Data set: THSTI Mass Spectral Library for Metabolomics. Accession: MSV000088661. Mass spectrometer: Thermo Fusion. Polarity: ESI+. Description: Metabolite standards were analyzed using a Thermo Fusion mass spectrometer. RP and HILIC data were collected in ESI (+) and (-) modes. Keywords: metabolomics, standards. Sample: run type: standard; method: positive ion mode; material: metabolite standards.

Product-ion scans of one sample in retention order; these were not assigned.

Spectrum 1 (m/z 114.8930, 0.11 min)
(69.0698,293) (72.0808,984) (74.0963,388) (79.0543,999) (96.0806,488)

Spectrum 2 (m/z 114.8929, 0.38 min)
(69.0698,448) (72.0807,868) (74.0963,299) (79.0540,999) (96.0805,418)

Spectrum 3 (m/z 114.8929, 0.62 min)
(72.0806,634) (74.0964,360) (79.0539,999) (96.0805,970)

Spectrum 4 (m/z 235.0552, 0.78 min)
(112.8954,65) (136.9400,327) (149.0181,999) (222.8569,48)

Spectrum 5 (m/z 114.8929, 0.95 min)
(72.0808,999) (74.0961,207) (79.0540,510) (96.0805,293)

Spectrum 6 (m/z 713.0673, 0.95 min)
(88.0636,421) (177.0431,790) (179.0401,723) (181.0369,204) (283.0494,391) (285.0461,999) (287.0432,557) (336.0528,275) (338.0491,870) (340.0468,601)

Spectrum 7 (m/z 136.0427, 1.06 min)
(59.9966,292) (79.8968,252) (80.0163,425) (88.9749,250) (91.0540,318) (119.0349,999)

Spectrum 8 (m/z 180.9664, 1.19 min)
(98.9752,999) (116.9857,587) (134.9962,260) (140.0017,117) (140.9905,22) (153.0068,22) (158.0117,61)

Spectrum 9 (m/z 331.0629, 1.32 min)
(112.8955,113) (114.8929,149) (132.1218,54) (136.0615,999) (137.0585,203) (137.0648,819) (148.8136,115) (148.8226,64) (169.8877,60) (331.0618,551)

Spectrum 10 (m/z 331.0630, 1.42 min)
(97.0282,23) (98.9839,31) (136.0615,999) (137.0585,273) (137.0647,906) (313.0514,57) (331.0620,635)

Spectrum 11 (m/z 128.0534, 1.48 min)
(81.0447,286) (82.0421,149) (82.0480,999) (128.0533,150)

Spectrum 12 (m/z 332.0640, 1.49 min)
(136.0615,999) (137.0584,85) (137.0646,221) (138.0616,80) (138.0680,86) (314.0522,31) (332.0635,489)
